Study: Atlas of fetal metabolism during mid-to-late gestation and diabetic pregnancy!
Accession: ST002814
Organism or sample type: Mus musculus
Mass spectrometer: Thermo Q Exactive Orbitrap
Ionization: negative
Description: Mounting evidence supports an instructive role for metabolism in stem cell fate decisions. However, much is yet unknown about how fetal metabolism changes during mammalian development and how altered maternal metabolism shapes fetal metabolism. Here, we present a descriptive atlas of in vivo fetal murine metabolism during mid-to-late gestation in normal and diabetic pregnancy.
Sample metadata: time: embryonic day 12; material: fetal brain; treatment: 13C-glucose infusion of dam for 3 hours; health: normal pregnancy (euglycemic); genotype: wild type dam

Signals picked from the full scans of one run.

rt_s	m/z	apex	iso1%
476	138.9786	4.9e4	-
476	202.0019	3.9e4	-
476	183.0543	3.3e4	-
479	244.1007	2.2e5	-
479	148.0715	1.3e5	-
479	174.0554	9.6e4	-
479	169.0295	7.9e4	-
479	343.0895	7.9e4	-
479	244.0081	6.0e4	-
479	117.0088	4.2e4	-
479	673.2441	4.2e4	-
479	526.1907	3.0e4	-
479	91.0385	2.3e4	-
482	175.0364	2.3e5	-
482	174.0980	2.2e5	-
482	96.9789	1.7e5	-
482	131.9882	1.6e5	-
482	174.0704	1.2e5	-
482	96.9585	1.2e5	-
482	116.0701	9.4e4	-
482	182.9543	9.3e4	-
482	174.0268	8.2e4	-
482	133.0257	7.6e4	-
482	244.0127	6.1e4	-
482	283.1039	5.7e4	-
482	173.0915	4.2e4	-
482	462.1473	4.2e4	-
482	647.2189	3.5e4	-
482	160.0070	3.2e4	-
482	158.0806	2.7e4	-
482	176.0215	2.5e4	-
485	178.0529	2.1e5	-
485	334.1243	2.0e5	15
485	156.0286	2.0e5	-
485	142.0494	1.7e5	-
485	96.9928	1.5e5	-
485	71.0123	1.1e5	-
485	357.1054	8.8e4	-
485	133.0727	7.2e4	-
485	645.2131	6.5e4	-
485	213.0155	5.8e4	-
485	182.0416	5.7e4	-
485	382.0985	5.3e4	-
485	143.0698	3.2e4	-
485	93.0162	2.6e4	-
488	132.0339	1.7e5	-
488	131.0811	1.2e5	-
488	132.0327	1.2e5	-
488	116.0054	1.0e5	-
488	132.0076	9.1e4	-
488	301.0641	7.9e4	-
488	283.0970	6.8e4	-
488	177.0393	5.4e4	-
488	132.0376	4.8e4	-
488	302.0676	4.8e4	-
488	132.0391	4.0e4	-
488	448.1317	3.4e4	-
488	90.0455	3.1e4	-
488	324.0560	2.3e4	-
488	127.9974	2.1e4	-
491	131.9890	2.7e5	-
491	132.0108	2.4e5	-
491	132.0698	1.8e5	-
491	287.0486	1.4e5	-
491	131.0334	1.2e5	-
491	190.9499	7.7e4	-
491	397.1282	7.0e4	-
491	349.0869	6.8e4	-
491	247.0384	6.7e4	-
491	374.0843	6.7e4	-
491	392.0950	6.5e4	-
491	304.0776	6.2e4	-
491	132.9913	5.4e4	-
491	243.0975	5.3e4	-
491	289.0552	5.2e4	-
491	337.0767	4.9e4	-
491	236.0766	4.6e4	-
491	184.9872	4.0e4	-
491	303.0707	3.6e4	-
491	94.9913	3.3e4	-
491	196.0213	3.0e4	-
494	384.0768	2.6e5	19
494	304.0430	1.8e5	32
494	162.0392	1.5e5	-
494	154.0106	1.5e5	-
494	191.0464	1.1e5	-
494	83.0123	8.9e4	-
494	130.9971	6.1e4	-
494	306.0493	6.0e4	-
494	260.0224	5.5e4	-
494	218.0294	5.4e4	-
494	208.0452	5.4e4	-
494	147.0236	4.9e4	-
494	354.0710	4.0e4	-
494	181.0131	3.8e4	-
494	129.0029	2.6e4	-
494	215.0315	2.2e4	-
494	185.0554	1.8e4	-
497	85.0280	2.6e5	-
497	99.0072	1.9e5	-
